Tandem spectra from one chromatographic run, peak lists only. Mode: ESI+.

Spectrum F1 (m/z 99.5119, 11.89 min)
78.9991 43 / 79.9958 18 / 88.0057 100 / 89.0051 20 / 97.0086 81
97.9548 10 / 98.0072 17

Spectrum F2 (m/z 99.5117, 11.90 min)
78.9985 10 / 79.9978 8 / 88.0034 22 / 89.0010 9 / 97.0085 100
98.0050 6

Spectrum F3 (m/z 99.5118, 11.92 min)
78.9990 56 / 83.9951 24 / 88.0041 87 / 89.0008 16 / 97.0084 100

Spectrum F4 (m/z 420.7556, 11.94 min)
86.0950 79 / 156.9629 18 / 163.0142 54 / 167.0320 21 / 173.0262 20
184.0725 100 / 189.0080 25 / 191.0018 31 / 211.0277 22 / 231.0333 20
337.1655 67 / 338.1703 35 / 339.1634 61 / 363.1788 68

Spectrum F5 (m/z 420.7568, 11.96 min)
86.0946 36 / 124.9987 46 / 163.0141 70 / 170.9942 32 / 184.0757 84
185.0781 39 / 199.0016 37 / 203.0230 36 / 213.0405 34 / 225.0387 34
267.0936 37 / 337.1671 100 / 363.1748 59 / 420.7550 55

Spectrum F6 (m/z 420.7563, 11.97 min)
86.0956 63 / 124.9985 71 / 163.0148 56 / 174.9891 60 / 184.0725 100
189.0092 44 / 210.9261 35 / 215.0378 40 / 241.0715 41 / 337.1728 97
339.1657 48 / 360.1881 57 / 363.1858 78 / 365.1790 85

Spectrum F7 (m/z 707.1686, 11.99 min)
86.0969 6 / 124.9990 10 / 184.0731 100 / 185.0766 18 / 225.0445 9
282.0511 5 / 299.0602 7 / 357.0697 7 / 371.0975 7 / 373.1032 5
703.5768 15 / 704.5842 13 / 705.5776 5 / 707.1669 89

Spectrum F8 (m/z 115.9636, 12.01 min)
92.9487 6 / 115.9631 100

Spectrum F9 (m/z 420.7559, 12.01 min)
86.0976 20 / 124.9983 20 / 149.0255 28 / 163.0166 16 / 170.9921 23
179.0065 13 / 181.0264 17 / 184.0730 100 / 185.0101 13 / 189.0051 25
265.0770 17 / 267.0881 15 / 337.1701 53 / 338.1706 13

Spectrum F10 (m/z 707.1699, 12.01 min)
124.9979 5 / 184.0729 100 / 185.0785 5 / 447.1269 5 / 703.5760 13
703.6910 2 / 704.5792 13 / 705.5568 3 / 705.5941 3

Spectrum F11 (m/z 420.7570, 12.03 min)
86.0943 26 / 124.9973 24 / 149.0200 26 / 153.0195 22 / 163.0168 100
167.0077 24 / 179.0335 34 / 184.0707 83 / 201.0242 22 / 267.0914 26
337.1662 69 / 363.1854 40 / 364.1918 24 / 419.2510 28

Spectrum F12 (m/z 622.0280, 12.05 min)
246.9186 6 / 269.9395 7 / 289.9354 8 / 339.2524 44 / 340.2541 11
393.9691 6 / 447.1710 6 / 540.0069 11 / 558.0161 12 / 619.4277 10
619.4958 100 / 620.4301 8 / 620.4960 25 / 622.0296 99

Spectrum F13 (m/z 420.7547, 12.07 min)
81.0686 29 / 86.0950 64 / 184.0723 100 / 184.9871 28 / 185.0105 35
189.0049 26 / 267.0856 26 / 337.1675 85 / 339.1605 46 / 363.1559 30
363.1880 81 / 364.1823 27 / 365.1787 34 / 373.7013 44

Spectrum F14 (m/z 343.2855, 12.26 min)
82.0620 4 / 95.0849 4 / 123.1180 3 / 125.0003 6 / 135.1215 3
166.0611 4 / 184.0723 100 / 256.2649 4 / 257.2676 6 / 264.2699 54
265.2709 11 / 266.2721 3 / 317.9659 3 / 343.2853 13

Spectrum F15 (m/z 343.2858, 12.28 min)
85.1010 4 / 86.0973 4 / 96.0914 2 / 104.1110 2 / 124.9979 2
126.0034 3 / 184.0215 3 / 184.0726 100 / 185.0776 5 / 236.2389 3
256.2630 4 / 264.2683 53 / 265.2726 15 / 309.0724 3

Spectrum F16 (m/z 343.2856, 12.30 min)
83.0808 3 / 109.1011 3 / 124.9972 4 / 137.1344 3 / 184.0410 4
184.0733 100 / 185.0769 8 / 236.2355 6 / 239.2393 4 / 256.2656 9
264.1862 3 / 264.2694 63 / 265.2749 16 / 343.2848 12

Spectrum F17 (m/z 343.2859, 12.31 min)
86.0974 5 / 87.0997 2 / 95.0874 3 / 109.1031 3 / 125.0003 7
137.1302 2 / 166.0633 3 / 184.0729 100 / 185.0770 4 / 236.2344 2
256.2617 4 / 264.2692 55 / 265.2735 13 / 343.2852 11

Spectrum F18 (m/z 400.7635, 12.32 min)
86.0953 11 / 184.0741 100 / 264.2653 9 / 294.1636 19 / 371.2447 19
371.7509 10 / 372.2453 10 / 380.2509 23 / 380.7506 14 / 381.2514 12
389.2584 68 / 389.7559 55 / 390.2594 19 / 390.7570 11

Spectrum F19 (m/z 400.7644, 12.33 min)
124.9982 10 / 184.0740 100 / 294.1548 9 / 302.1598 7 / 371.2452 22
371.7526 16 / 380.2508 46 / 380.7524 15 / 381.2492 24 / 381.7445 7
389.2568 94 / 389.7544 31 / 390.2551 24 / 390.7542 12

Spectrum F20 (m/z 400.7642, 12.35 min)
184.0728 100 / 264.2694 7 / 293.1465 8 / 294.1608 8 / 295.1562 8
371.2448 25 / 371.7514 11 / 380.2477 23 / 380.7527 22 / 381.2478 11
389.2556 50 / 389.7559 30 / 390.2556 26 / 390.7562 15

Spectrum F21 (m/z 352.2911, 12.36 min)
86.0955 3 / 125.0001 7 / 184.0736 100 / 185.0777 7 / 236.2395 4
239.2375 3 / 256.2649 6 / 264.2686 75 / 265.2712 16 / 343.2878 11
343.7863 5

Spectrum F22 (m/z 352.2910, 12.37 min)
82.0661 2 / 86.0956 6 / 95.0864 2 / 124.9992 10 / 166.0639 2
184.0733 100 / 185.0759 4 / 236.2390 3 / 256.2650 3 / 264.2683 58
265.2722 12 / 343.2854 9

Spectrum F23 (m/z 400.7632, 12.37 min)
125.0005 15 / 184.0726 100 / 185.0721 11 / 294.1593 15 / 295.1609 10
302.1542 11 / 371.2522 17 / 380.2499 34 / 381.2510 10 / 389.2578 50
389.7592 20 / 390.2544 29 / 390.7569 25 / 391.2552 12

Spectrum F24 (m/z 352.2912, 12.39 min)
86.0967 5 / 124.9989 12 / 184.0735 100 / 185.0765 5 / 236.2367 4
256.2619 4 / 264.2689 58 / 265.2727 10 / 343.2848 13 / 343.7866 8

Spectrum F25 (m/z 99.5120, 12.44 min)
78.9978 32 / 88.0038 100 / 89.0011 15 / 93.9981 7 / 97.0106 47

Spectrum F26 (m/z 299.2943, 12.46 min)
85.0988 7 / 89.0596 4 / 94.0310 5 / 103.0722 5 / 109.1013 7
111.1153 4 / 117.0910 5 / 152.8531 4 / 183.1384 4 / 185.0724 4
212.1159 5 / 242.1343 5 / 246.2219 4 / 299.2936 100

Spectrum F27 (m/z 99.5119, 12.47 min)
78.9983 47 / 88.0043 100 / 89.0029 23 / 92.9898 8 / 97.0089 98
97.0478 6 / 98.0032 44

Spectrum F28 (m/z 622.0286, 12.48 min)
136.1234 4 / 247.9329 5 / 252.9340 4 / 340.2926 4 / 349.9622 6
371.9734 4 / 413.9741 7 / 475.9831 5 / 539.9962 11 / 558.0222 5
619.4831 8 / 620.4300 4 / 620.5146 10 / 622.0276 100

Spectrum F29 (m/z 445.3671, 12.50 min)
132.9954 40 / 139.0778 60 / 151.0760 41 / 165.0881 54 / 184.0697 82
209.0113 53 / 211.0235 39 / 277.0538 32 / 291.1984 64 / 305.2833 28
307.3052 48 / 308.3178 43 / 357.6938 40 / 445.3729 100

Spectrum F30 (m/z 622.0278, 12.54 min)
125.9910 4 / 210.9185 3 / 228.9196 4 / 243.9385 5 / 245.9376 3
246.9237 4 / 267.9411 4 / 280.2268 4 / 289.9464 6 / 455.9814 4
477.9874 8 / 539.9950 9 / 558.0200 5 / 622.0292 100

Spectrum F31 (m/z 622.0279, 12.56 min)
125.0782 5 / 163.1115 5 / 184.0709 10 / 210.9178 7 / 227.9254 7
290.9253 5 / 327.9631 5 / 477.9905 12 / 540.0034 28 / 618.4936 6
619.4902 22 / 620.3113 7 / 620.4955 8 / 622.0285 100

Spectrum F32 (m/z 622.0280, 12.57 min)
125.9965 5 / 243.9367 5 / 247.9402 5 / 269.9384 6 / 309.9520 10
311.9472 5 / 339.2534 9 / 343.2250 5 / 373.9659 7 / 393.9702 6
540.0068 13 / 619.4910 8 / 620.4919 15 / 622.0321 100

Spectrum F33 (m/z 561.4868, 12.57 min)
95.0870 8 / 184.0742 9 / 203.1792 8 / 247.2330 9 / 321.2780 7
417.3642 7 / 525.4747 7 / 541.4858 8 / 543.4825 8 / 545.5090 7
558.4720 9 / 559.4617 19 / 559.5161 29 / 561.4908 100

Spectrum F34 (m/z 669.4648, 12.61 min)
117.0889 4 / 153.9816 3 / 177.1132 2 / 184.0760 3 / 185.0760 2
204.7606 2 / 243.1814 3 / 429.0931 2 / 520.8851 2 / 561.3647 2
654.7477 2 / 667.3324 3 / 667.5695 2 / 669.4663 100

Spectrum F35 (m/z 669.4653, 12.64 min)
81.0310 4 / 143.0850 3 / 155.0690 2 / 184.0713 6 / 191.1821 3
214.1541 10 / 223.0685 2 / 243.1739 3 / 262.2529 2 / 272.1935 2
325.1519 3 / 667.4316 2 / 667.4935 3 / 669.4623 100

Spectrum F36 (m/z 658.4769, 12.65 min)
81.0321 39 / 101.0717 21 / 115.1102 61 / 117.0910 27 / 125.0018 28
184.0786 24 / 185.1364 24 / 214.1586 100 / 233.1754 60 / 243.1789 31
301.2279 21 / 533.8746 22 / 586.1156 22 / 616.4017 23

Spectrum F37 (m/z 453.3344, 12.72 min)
186.0752 1 / 187.0079 3 / 187.0370 70 / 188.0368 5 / 205.0445 5
237.1125 1 / 287.1372 1 / 450.2445 2 / 450.2893 2 / 451.2071 4
453.3348 100

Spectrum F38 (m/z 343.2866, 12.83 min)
95.0827 9 / 137.1369 8 / 146.0713 7 / 173.0672 6 / 184.0733 100
197.1190 8 / 199.1118 9 / 236.2377 13 / 239.2362 9 / 256.1915 6
256.2607 15 / 264.2686 45 / 341.1545 9 / 343.2910 7

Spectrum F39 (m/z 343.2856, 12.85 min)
82.9452 8 / 109.1021 7 / 125.0023 14 / 167.0122 7 / 184.0715 58
185.0750 28 / 192.0894 8 / 215.1413 7 / 261.8579 7 / 264.2706 100
265.2646 9 / 313.0712 7 / 320.9012 6 / 341.2625 8

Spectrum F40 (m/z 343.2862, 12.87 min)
88.0739 16 / 124.9987 17 / 131.0534 12 / 165.0981 16 / 183.0673 14
184.0735 100 / 230.8538 13 / 234.9034 15 / 257.1324 13 / 264.2692 77
265.2765 28 / 284.0808 18 / 315.0652 18 / 328.0715 15

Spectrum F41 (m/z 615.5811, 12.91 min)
101.0750 2 / 107.0828 3 / 126.0664 2 / 150.9777 2 / 157.0160 2
184.0742 2 / 269.0461 2 / 418.3795 2 / 505.2873 2 / 519.8806 3
546.2238 3 / 555.3666 3 / 613.5264 2 / 615.5782 100

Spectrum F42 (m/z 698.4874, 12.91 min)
124.9994 7 / 184.0730 100 / 185.0754 3 / 698.4870 10

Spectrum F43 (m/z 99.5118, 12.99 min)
76.9435 8 / 78.9999 8 / 88.0049 36 / 92.9507 7 / 97.0091 100
97.9990 21

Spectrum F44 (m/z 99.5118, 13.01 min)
78.9976 30 / 79.9960 15 / 88.0036 83 / 89.0015 35 / 97.0088 100

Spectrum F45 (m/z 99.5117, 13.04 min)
78.9992 11 / 82.0643 7 / 83.9963 11 / 88.0043 66 / 93.9978 11
97.0092 100 / 98.0046 24

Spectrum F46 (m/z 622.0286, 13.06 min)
212.9176 3 / 229.9199 6 / 243.9415 4 / 274.9312 3 / 309.9534 7
329.9557 5 / 331.9515 5 / 393.9681 3 / 477.9941 5 / 540.0156 9
558.0112 5 / 619.4930 6 / 620.4977 4 / 622.0286 100

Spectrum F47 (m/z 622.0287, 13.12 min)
81.0291 3 / 225.9289 3 / 245.9323 7 / 246.9210 4 / 254.9262 3
339.2501 4 / 351.9609 4 / 393.9688 5 / 475.9929 7 / 477.9952 7
540.0038 10 / 541.0228 3 / 558.0001 5 / 622.0283 100

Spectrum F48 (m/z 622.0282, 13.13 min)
101.0696 6 / 228.9133 7 / 247.9310 6 / 254.8931 4 / 269.9336 4
331.9532 4 / 393.9835 4 / 455.9812 4 / 477.9938 4 / 540.0117 7
541.0003 4 / 619.4401 6 / 619.5656 5 / 622.0306 100

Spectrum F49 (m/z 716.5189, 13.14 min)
81.0303 23 / 109.0996 10 / 115.1111 34 / 117.0893 16 / 173.1528 30
184.0718 100 / 185.1329 15 / 214.1555 15 / 233.1751 10 / 272.1920 18
429.2873 12 / 497.2670 9 / 575.5027 34 / 576.5098 20

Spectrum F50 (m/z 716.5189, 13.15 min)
81.0303 6 / 115.1108 7 / 173.1543 17 / 184.0733 100 / 185.1350 10
214.1575 15 / 243.1785 9 / 497.2841 13 / 498.2798 6 / 575.5024 68
576.5088 19 / 577.5118 6 / 713.5966 7 / 716.5211 10

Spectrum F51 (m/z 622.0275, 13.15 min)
139.1056 5 / 181.0850 5 / 225.9257 5 / 245.9394 8 / 249.9335 5
269.9391 5 / 331.9571 5 / 348.9810 4 / 396.9520 5 / 477.9906 9
540.0067 5 / 558.0073 6 / 618.5939 8 / 622.0290 100

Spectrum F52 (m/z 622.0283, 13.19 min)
214.1240 5 / 245.9363 5 / 268.9472 5 / 274.9292 11 / 291.1341 5
309.9473 5 / 333.9505 6 / 340.2520 5 / 351.9590 8 / 527.4133 5
540.0077 11 / 541.0124 6 / 619.4694 6 / 622.0323 100

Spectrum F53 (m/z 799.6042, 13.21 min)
86.0964 4 / 124.9986 8 / 184.0730 100 / 185.0761 11 / 795.6154 10
796.6134 8 / 797.6157 4 / 799.6078 7

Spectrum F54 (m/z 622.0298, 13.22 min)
227.9216 7 / 245.9382 6 / 252.9303 6 / 266.9294 6 / 267.9417 5
269.9350 6 / 274.9316 6 / 289.9478 6 / 476.0036 6 / 477.9802 6
540.0059 18 / 619.3861 7 / 620.4108 6 / 622.0294 100

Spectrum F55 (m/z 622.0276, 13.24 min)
227.9299 6 / 228.9081 7 / 245.9370 6 / 272.9359 5 / 287.9484 7
291.9458 7 / 331.9514 5 / 338.3459 7 / 393.9831 9 / 476.0009 5
477.9867 6 / 540.0020 7 / 620.4340 8 / 622.0256 100

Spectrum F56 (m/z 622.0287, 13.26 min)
121.8621 6 / 127.0350 9 / 184.0708 6 / 204.9736 6 / 229.9230 14
245.9360 8 / 262.0545 5 / 289.9489 6 / 308.3043 7 / 371.9619 8
413.9941 10 / 540.0048 9 / 620.5024 11 / 622.0305 100

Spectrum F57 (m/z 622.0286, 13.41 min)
98.0823 4 / 167.9403 5 / 183.0142 4 / 184.0771 3 / 199.0931 5
210.9171 4 / 227.9239 3 / 228.9086 4 / 245.9391 7 / 287.9482 4
475.9917 6 / 558.0172 13 / 618.8333 4 / 622.0336 100

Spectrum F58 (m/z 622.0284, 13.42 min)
179.1897 7 / 224.2400 5 / 225.9306 6 / 233.0019 4 / 247.9359 7
287.9549 5 / 331.9613 6 / 393.9641 5 / 477.9872 4 / 495.2654 6
540.0122 11 / 564.9758 5 / 619.5238 5 / 622.0294 100

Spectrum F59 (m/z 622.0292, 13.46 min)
207.9913 6 / 254.9262 8 / 264.2685 7 / 265.2736 7 / 269.9375 6
331.9559 5 / 393.9662 6 / 409.7693 5 / 413.9734 7 / 540.0063 15
558.0186 11 / 589.5461 5 / 618.5800 5 / 622.0271 100

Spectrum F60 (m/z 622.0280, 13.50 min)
177.1193 6 / 184.0748 8 / 228.9755 7 / 229.9229 6 / 264.2656 14
285.9471 7 / 413.9749 5 / 469.4591 6 / 477.9946 8 / 540.0107 16
558.0162 8 / 605.6171 6 / 618.5917 8 / 622.0311 100

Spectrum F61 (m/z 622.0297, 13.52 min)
191.9597 8 / 221.9819 6 / 227.9283 6 / 236.2428 5 / 243.9444 10
251.2520 5 / 264.2780 8 / 289.9499 5 / 319.0937 5 / 331.9504 5
540.0121 14 / 558.0176 8 / 604.5875 7 / 622.0288 100

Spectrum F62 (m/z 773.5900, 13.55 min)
86.0954 3 / 120.9661 2 / 124.9989 6 / 164.0089 2 / 184.0730 100
185.0762 10 / 729.4767 2 / 769.5625 3 / 769.5960 5 / 770.6050 14
771.6031 6 / 773.5849 8

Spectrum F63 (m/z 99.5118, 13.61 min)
78.9979 33 / 88.0053 14 / 89.0023 12 / 97.0081 100 / 97.0411 5

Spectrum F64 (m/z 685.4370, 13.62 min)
115.9687 5 / 124.0821 4 / 142.9781 4 / 157.0680 3 / 159.0284 3
213.1035 4 / 233.0254 3 / 266.1671 5 / 270.2668 3 / 364.3094 5
442.2587 5 / 460.2894 4 / 464.3600 4 / 685.4410 100

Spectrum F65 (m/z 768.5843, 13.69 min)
86.0955 2 / 125.0021 3 / 184.0730 100 / 185.0761 5 / 729.4756 2
766.5793 7 / 768.5822 13

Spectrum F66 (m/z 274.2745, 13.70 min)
86.1031 2 / 88.0757 3 / 100.1042 3 / 106.0814 4 / 136.0869 3
146.0804 4 / 173.9883 4 / 235.0976 3 / 250.9881 3 / 254.2433 5
256.2614 3 / 257.2649 3 / 270.8725 3 / 274.2758 100

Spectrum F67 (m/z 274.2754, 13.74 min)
88.0738 3 / 107.9647 4 / 124.0891 3 / 143.9235 2 / 177.0847 2
184.1362 4 / 214.0986 3 / 253.1310 3 / 254.2697 3 / 254.9707 3
256.2655 6 / 257.2599 4 / 269.8853 2 / 274.2738 100

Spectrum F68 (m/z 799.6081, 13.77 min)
86.0966 7 / 125.0007 9 / 146.9800 10 / 184.0730 100 / 185.0743 5
186.0768 2 / 599.4945 4 / 621.4806 6 / 745.4866 3 / 795.5208 3
795.6066 6 / 796.6168 14 / 797.6243 9 / 799.6066 7

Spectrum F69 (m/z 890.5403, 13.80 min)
86.0942 28 / 141.0960 18 / 146.9806 55 / 184.0736 22 / 305.9830 41
649.5199 64 / 650.5165 38 / 773.5142 32 / 774.5128 18 / 778.5456 18
832.5834 100 / 833.5779 34 / 876.4296 13 / 890.5395 82

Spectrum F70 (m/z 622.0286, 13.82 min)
204.9792 8 / 243.9530 7 / 267.9417 19 / 269.9360 6 / 290.9256 22
331.9415 8 / 383.1989 6 / 540.0104 9 / 583.3677 8 / 602.5937 11
603.5868 8 / 618.4548 9 / 619.4147 10 / 622.0263 100

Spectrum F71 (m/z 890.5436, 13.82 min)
86.0945 21 / 146.9816 77 / 184.0741 14 / 429.0798 14 / 627.5297 32
649.5150 58 / 650.5217 54 / 773.5060 40 / 774.5008 24 / 832.5839 44
833.5816 30 / 834.5789 15 / 834.6095 18 / 890.5402 100

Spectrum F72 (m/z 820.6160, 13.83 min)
86.0969 6 / 124.9971 6 / 146.9812 10 / 184.0728 100 / 185.0759 6
489.2419 4 / 637.5215 7 / 649.5134 7 / 650.5304 5 / 810.6082 7
817.5605 10 / 818.4868 7 / 818.6024 11 / 820.6118 36

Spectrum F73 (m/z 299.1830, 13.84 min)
130.9785 6 / 150.1058 5 / 169.0315 5 / 176.9434 8 / 196.1408 5
226.0006 5 / 255.1231 6 / 255.3039 4 / 267.0017 4 / 275.9799 6
278.0853 5 / 283.1539 6 / 297.1684 6 / 299.1841 100

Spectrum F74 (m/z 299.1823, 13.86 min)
137.1095 7 / 138.1359 10 / 144.1392 8 / 150.0325 9 / 157.9896 6
162.8928 9 / 171.0163 7 / 197.0971 10 / 215.0228 13 / 217.9436 11
253.1767 15 / 283.1142 10 / 294.8480 9 / 299.1846 100

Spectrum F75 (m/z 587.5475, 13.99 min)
135.1204 8 / 145.0982 6 / 222.9697 7 / 240.9933 6 / 309.2122 9
335.2523 8 / 355.0642 7 / 509.2592 8 / 516.2723 8 / 531.4921 9
584.2662 7 / 585.4500 19 / 585.5922 10 / 587.5503 100

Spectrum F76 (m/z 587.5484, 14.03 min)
80.9473 13 / 190.9136 11 / 299.1467 13 / 300.2898 14 / 301.1401 17
317.0415 13 / 321.2800 12 / 329.1842 15 / 341.3192 11 / 511.1982 13
526.9851 15 / 585.4487 50 / 585.5278 19 / 587.5553 100

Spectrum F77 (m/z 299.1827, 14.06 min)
95.0476 6 / 145.9621 6 / 165.1236 4 / 184.8893 3 / 227.1286 4
228.8969 5 / 253.1693 5 / 254.1806 6 / 256.1393 5 / 263.0059 4
279.1912 5 / 282.2804 5 / 297.1302 4 / 299.1815 100

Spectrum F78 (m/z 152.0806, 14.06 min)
82.9448 6 / 84.0435 4 / 92.9023 7 / 96.0803 9 / 109.0611 5
110.0668 6 / 111.0534 5 / 124.0890 9 / 135.0440 6 / 136.0414 7
152.0821 100

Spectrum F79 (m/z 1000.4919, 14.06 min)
86.0912 17 / 123.1157 9 / 146.9820 24 / 355.0657 9 / 627.5197 9
645.4789 13 / 649.5198 41 / 650.5175 20 / 770.4905 9 / 828.5485 19
829.5527 11 / 832.5773 100 / 833.5869 33 / 834.5934 30

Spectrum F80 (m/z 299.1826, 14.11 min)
119.9552 5 / 148.9844 8 / 175.0988 5 / 189.1118 7 / 195.1351 9
233.9542 4 / 240.0841 9 / 255.1631 5 / 255.2928 5 / 258.1371 6
267.0919 7 / 297.2948 6 / 299.1841 100

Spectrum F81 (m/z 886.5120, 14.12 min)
86.0964 53 / 146.9817 100 / 184.0705 13 / 305.9774 32 / 645.4880 42
649.5164 47 / 650.5028 15 / 773.4982 28 / 828.5389 24 / 829.5520 25
832.5813 21 / 882.4918 18 / 883.5131 15 / 886.5172 78

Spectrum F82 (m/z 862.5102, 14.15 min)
86.0979 31 / 146.9800 70 / 184.0731 92 / 240.0018 23 / 279.9715 25
465.2354 22 / 605.4694 23 / 621.4719 32 / 676.5482 28 / 804.5493 39
858.5981 100 / 859.6053 34 / 860.6046 29 / 862.5121 56

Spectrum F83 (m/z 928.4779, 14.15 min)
184.0746 82 / 227.9234 20 / 305.9783 100 / 306.9869 16 / 553.6837 14
600.4983 15 / 621.4736 21 / 756.5622 24 / 760.5861 35 / 782.5706 18
924.0146 33 / 925.0192 16 / 926.5042 18 / 928.4716 61

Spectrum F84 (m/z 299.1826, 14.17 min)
103.9538 4 / 123.0398 6 / 147.1164 8 / 158.9607 7 / 188.0923 8
213.0091 5 / 217.1331 7 / 232.0649 6 / 244.1105 7 / 257.1465 5
259.0957 5 / 282.0541 5 / 297.1869 5 / 299.1823 100

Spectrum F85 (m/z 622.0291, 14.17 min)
85.0262 10 / 148.9606 9 / 204.9771 9 / 212.9338 9 / 213.0109 10
310.9329 9 / 393.9826 10 / 455.9854 23 / 475.9896 14 / 506.7141 10
540.0121 11 / 558.0078 18 / 560.5054 9 / 622.0269 100

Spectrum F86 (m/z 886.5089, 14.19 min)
146.9795 67 / 184.0712 21 / 305.9851 24 / 559.5283 19 / 645.4892 58
646.4954 27 / 649.5164 68 / 769.4832 46 / 773.5058 38 / 828.5410 37
829.5431 27 / 883.4922 22 / 884.4929 23 / 886.5056 100

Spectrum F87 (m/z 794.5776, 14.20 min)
86.0958 5 / 125.0001 4 / 146.9820 12 / 184.0729 100 / 185.0722 3
587.5387 3 / 651.5328 2 / 782.5588 2 / 790.5561 3 / 791.5759 3
792.5884 11

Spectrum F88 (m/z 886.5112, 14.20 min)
146.9814 100 / 305.9841 38 / 559.5310 21 / 623.4957 30 / 645.4859 67
646.4857 50 / 649.5174 70 / 769.4609 36 / 773.5151 26 / 828.5511 60
829.5795 21 / 832.5751 25 / 882.4893 22 / 886.5101 74

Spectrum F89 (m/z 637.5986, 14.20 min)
100.0770 5 / 101.0704 100 / 102.0742 11 / 189.8872 5 / 209.9774 8
220.1037 7 / 282.2792 12 / 283.2629 5 / 299.3085 8 / 399.2767 6
537.5462 10 / 538.5542 7 / 569.3217 6 / 634.6302 7

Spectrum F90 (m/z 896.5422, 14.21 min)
146.9821 53 / 478.3217 16 / 623.5047 20 / 645.4821 48 / 649.5269 26
650.5171 15 / 651.5060 18 / 782.5563 22 / 828.5542 100 / 829.5629 24
832.5845 64 / 833.6151 17 / 892.5464 19 / 893.5347 16

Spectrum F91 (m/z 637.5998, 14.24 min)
101.0698 100 / 102.0811 11 / 271.0940 7 / 281.2950 7 / 282.2817 25
299.3020 7 / 299.3174 7 / 303.1567 8 / 311.2868 7 / 375.0864 7
408.2971 10 / 537.5405 19 / 567.2639 12 / 635.6208 7

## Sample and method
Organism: Homo sapiens
Acquired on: maXis 4G
Preparation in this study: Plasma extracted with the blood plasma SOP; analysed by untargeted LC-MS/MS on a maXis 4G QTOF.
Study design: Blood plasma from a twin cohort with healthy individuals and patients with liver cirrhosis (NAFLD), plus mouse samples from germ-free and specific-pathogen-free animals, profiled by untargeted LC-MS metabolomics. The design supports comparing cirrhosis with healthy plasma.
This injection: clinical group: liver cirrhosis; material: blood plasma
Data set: Nobel twin study blood plasma
Tags: blood, serum, twins, NAFLD, Cirrhosis
